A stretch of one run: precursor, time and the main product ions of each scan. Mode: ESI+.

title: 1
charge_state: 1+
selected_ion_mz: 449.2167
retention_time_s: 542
mz_array: [417.196, 413.198, 413.153, 339.196, 339.160, 251.144, 237.129, 231.139, 209.133, 203.107, 187.112, 161.096, 159.117, 157.102, 147.117, 135.081, 121.101, 121.065, 119.086, 109.065, 107.086, 95.086]
intensity_array: [64, 54, 61, 61, 53, 52, 51, 57, 50, 50, 55, 60, 62, 80, 54, 65, 80, 51, 100, 52, 68, 63]

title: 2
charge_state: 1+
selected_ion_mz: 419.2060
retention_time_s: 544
mz_array: [401.194, 387.180, 369.170, 355.191, 341.176, 327.161, 323.165, 313.180, 295.170, 225.127, 213.127, 209.133, 183.117, 173.096, 171.117, 145.102, 133.101, 121.101, 119.086, 109.101, 109.065, 107.086]
intensity_array: [72, 98, 64, 58, 68, 71, 66, 64, 62, 61, 61, 67, 85, 58, 62, 70, 67, 71, 100, 64, 69, 78]

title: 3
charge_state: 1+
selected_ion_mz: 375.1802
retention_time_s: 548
mz_array: [375.178, 357.204, 357.173, 343.154, 339.196, 329.174, 315.156, 311.201, 311.164, 297.149, 269.154, 269.118, 255.139, 237.128, 213.128, 209.133, 199.112, 185.132, 171.117, 157.101, 119.086, 107.086]
intensity_array: [100, 11, 10, 9, 8, 8, 7, 8, 7, 11, 10, 8, 8, 7, 8, 9, 10, 7, 10, 7, 8, 7]

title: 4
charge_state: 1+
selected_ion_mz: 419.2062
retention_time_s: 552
mz_array: [419.210, 401.235, 401.193, 341.212, 337.178, 327.160, 323.163, 281.154, 211.112, 197.133, 175.112, 173.097, 161.097, 159.117, 157.101, 145.101, 133.101, 121.101, 119.086, 109.101, 107.086, 93.070]
intensity_array: [100, 13, 12, 11, 10, 11, 11, 10, 10, 10, 10, 10, 11, 11, 11, 12, 14, 11, 13, 14, 12, 10]

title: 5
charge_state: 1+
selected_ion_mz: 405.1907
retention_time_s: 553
mz_array: [405.188, 387.217, 373.164, 369.206, 369.167, 345.208, 341.211, 327.196, 327.158, 313.179, 309.148, 285.148, 281.153, 267.137, 243.137, 225.127, 187.111, 173.096, 171.117, 135.080, 133.101, 123.080]
intensity_array: [100, 9, 10, 8, 7, 7, 8, 10, 11, 7, 7, 8, 8, 10, 7, 8, 7, 8, 9, 7, 9, 7]

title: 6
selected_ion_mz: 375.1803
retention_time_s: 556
mz_array: [375.178, 357.207, 357.170, 343.154, 329.212, 329.174, 315.159, 297.185, 297.149, 283.133, 269.154, 255.138, 237.128, 213.128, 195.117, 185.133, 173.096, 171.117, 159.116, 121.101, 107.086, 105.070]
intensity_array: [100, 18, 15, 18, 11, 11, 19, 14, 16, 13, 11, 15, 13, 10, 10, 9, 10, 12, 9, 12, 10, 9]

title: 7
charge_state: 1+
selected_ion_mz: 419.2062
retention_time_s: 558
mz_array: [419.211, 401.192, 387.180, 383.186, 359.187, 341.177, 327.161, 323.166, 299.165, 281.155, 257.154, 239.145, 211.113, 197.133, 187.113, 171.118, 157.102, 145.102, 121.102, 119.086, 109.102, 95.086]
intensity_array: [100, 16, 9, 11, 9, 10, 9, 8, 9, 12, 9, 9, 10, 12, 10, 10, 10, 11, 12, 13, 8, 12]

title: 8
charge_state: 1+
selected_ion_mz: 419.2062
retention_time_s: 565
mz_array: [419.210, 401.233, 401.191, 387.177, 383.184, 369.170, 359.185, 355.189, 341.175, 323.164, 309.148, 239.144, 209.133, 197.133, 173.097, 159.117, 135.081, 123.080, 119.086, 109.102, 107.086, 95.086]
intensity_array: [100, 9, 8, 15, 8, 9, 9, 9, 12, 9, 11, 8, 8, 11, 9, 9, 8, 10, 12, 8, 10, 10]

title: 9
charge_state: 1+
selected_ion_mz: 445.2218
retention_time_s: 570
mz_array: [427.254, 413.197, 367.230, 367.190, 215.107, 187.112, 185.097, 161.097, 159.117, 159.081, 157.102, 145.101, 135.117, 135.081, 133.102, 121.101, 119.086, 109.065, 107.086, 95.086, 95.050, 81.070]
intensity_array: [49, 49, 52, 54, 54, 64, 58, 66, 67, 56, 74, 82, 67, 54, 72, 68, 79, 62, 100, 76, 57, 55]

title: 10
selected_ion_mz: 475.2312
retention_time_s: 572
mz_array: [457.219, 439.210, 187.112, 185.096, 175.112, 173.133, 163.112, 163.076, 161.096, 159.117, 157.101, 147.116, 145.102, 133.101, 123.081, 121.101, 107.086, 95.086, 95.049, 93.070, 83.049, 81.070]
intensity_array: [72, 48, 72, 55, 65, 59, 50, 49, 56, 58, 56, 48, 57, 75, 65, 76, 100, 68, 50, 48, 53, 50]

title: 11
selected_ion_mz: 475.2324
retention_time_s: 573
mz_array: [475.238, 443.207, 227.108, 213.092, 191.107, 187.112, 175.112, 171.118, 159.117, 159.081, 157.102, 147.117, 145.101, 137.096, 135.081, 133.101, 131.086, 123.081, 121.101, 107.086, 95.086, 93.070]
intensity_array: [100, 10, 11, 9, 11, 9, 11, 10, 11, 10, 15, 9, 12, 12, 10, 14, 9, 14, 14, 13, 13, 12]

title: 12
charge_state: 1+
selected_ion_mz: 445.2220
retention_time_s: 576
mz_array: [445.228, 413.196, 239.143, 229.123, 189.091, 175.112, 173.097, 171.117, 161.096, 147.081, 145.101, 135.081, 121.101, 119.086, 109.101, 109.065, 107.085, 105.070, 97.065, 95.086, 95.049, 93.070]
intensity_array: [100, 10, 8, 7, 7, 7, 10, 10, 9, 7, 9, 8, 9, 9, 9, 9, 9, 8, 8, 7, 7, 11]

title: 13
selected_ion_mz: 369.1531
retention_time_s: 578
mz_array: [351.196, 327.142, 309.128, 217.123, 199.112, 173.096, 161.096, 159.117, 157.102, 145.101, 137.096, 135.081, 133.101, 123.081, 121.102, 119.086, 109.102, 107.086, 105.070, 97.065, 95.086, 81.070]
intensity_array: [62, 58, 100, 60, 56, 52, 48, 65, 61, 51, 61, 56, 55, 58, 89, 89, 72, 65, 55, 48, 79, 62]

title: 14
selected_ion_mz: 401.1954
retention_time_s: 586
mz_array: [401.193, 383.225, 383.183, 355.189, 341.174, 295.170, 225.128, 201.112, 189.091, 183.117, 171.117, 157.101, 145.101, 123.117, 123.080, 121.101, 119.086, 109.101, 109.065, 107.086, 95.086, 81.070]
intensity_array: [100, 12, 7, 9, 9, 7, 7, 8, 7, 8, 8, 7, 8, 7, 8, 9, 12, 10, 7, 7, 8, 9]

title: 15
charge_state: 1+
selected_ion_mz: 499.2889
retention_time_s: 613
mz_array: [499.294, 481.259, 211.113, 197.132, 187.112, 183.117, 163.113, 161.096, 159.118, 147.081, 145.102, 135.117, 133.102, 123.081, 121.102, 119.086, 109.102, 109.065, 107.086, 105.070, 95.086, 81.070]
intensity_array: [100, 4, 4, 4, 4, 5, 4, 5, 5, 5, 5, 5, 8, 7, 7, 4, 8, 5, 7, 5, 10, 5]

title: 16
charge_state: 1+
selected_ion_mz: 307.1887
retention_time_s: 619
mz_array: [307.192, 289.217, 289.182, 276.116, 275.165, 271.170, 261.222, 243.211, 229.158, 187.148, 159.117, 149.096, 147.117, 145.101, 137.097, 133.102, 123.081, 121.102, 109.101, 107.086, 95.086, 81.070]
intensity_array: [100, 23, 10, 10, 13, 10, 11, 10, 10, 10, 13, 11, 11, 10, 11, 10, 10, 16, 18, 15, 21, 14]

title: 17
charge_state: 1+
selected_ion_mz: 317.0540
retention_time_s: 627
mz_array: [317.054, 299.202, 299.165, 285.150, 271.207, 257.155, 243.140, 211.149, 197.133, 175.112, 173.133, 159.117, 147.117, 145.102, 133.101, 123.080, 121.101, 119.086, 109.101, 107.086, 95.086, 81.070]
intensity_array: [100, 12, 6, 9, 9, 7, 7, 6, 6, 8, 6, 11, 7, 8, 8, 7, 9, 9, 8, 7, 11, 9]

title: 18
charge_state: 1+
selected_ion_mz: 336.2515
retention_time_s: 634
mz_array: [336.255, 319.226, 319.191, 318.184, 304.198, 292.208, 287.201, 234.258, 194.223, 123.117, 123.081, 121.102, 119.086, 117.055, 109.101, 105.070, 95.086, 81.070]
intensity_array: [100, 10, 8, 10, 8, 14, 10, 8, 6, 10, 7, 6, 8, 7, 11, 8, 10, 10]

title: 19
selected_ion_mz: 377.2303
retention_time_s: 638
mz_array: [377.230, 281.117, 227.200, 212.974, 161.081, 159.117, 147.117, 145.102, 143.071, 135.117, 133.101, 129.054, 123.081, 119.086, 115.076, 111.044, 109.101, 107.086, 101.060, 95.086, 93.070, 81.070]
intensity_array: [100, 2, 2, 5, 2, 2, 2, 2, 2, 2, 2, 2, 5, 3, 2, 5, 3, 2, 2, 3, 3, 2]

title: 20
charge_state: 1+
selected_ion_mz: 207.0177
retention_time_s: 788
mz_array: [184.002, 165.991, 156.991, 133.975, 116.972, 115.964]
intensity_array: [17, 8, 10, 49, 8, 100]

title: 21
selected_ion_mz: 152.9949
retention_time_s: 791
mz_array: [152.995, 140.975, 135.970, 130.017, 129.979, 127.990, 117.960, 115.964, 112.018, 111.968, 111.020, 109.020, 101.012, 100.014, 98.017, 98.007, 97.010, 89.002, 88.952, 88.023, 88.004, 79.997]
intensity_array: [5, 11, 17, 5, 30, 4, 28, 6, 39, 63, 6, 5, 11, 39, 10, 50, 11, 100, 15, 5, 17, 8]

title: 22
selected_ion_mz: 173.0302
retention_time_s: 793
mz_array: [173.030, 150.014, 149.941, 132.004, 131.930, 122.019, 99.003, 90.903]
intensity_array: [5, 100, 18, 16, 4, 61, 11, 7]

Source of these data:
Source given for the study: environmental samples
Instrument: Q Exactive
Study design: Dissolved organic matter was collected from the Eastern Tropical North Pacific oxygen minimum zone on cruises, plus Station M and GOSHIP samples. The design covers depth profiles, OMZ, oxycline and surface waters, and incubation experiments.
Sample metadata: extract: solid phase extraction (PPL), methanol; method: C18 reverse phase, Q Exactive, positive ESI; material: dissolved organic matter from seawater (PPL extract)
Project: Lab ETNP 2017 and 2018
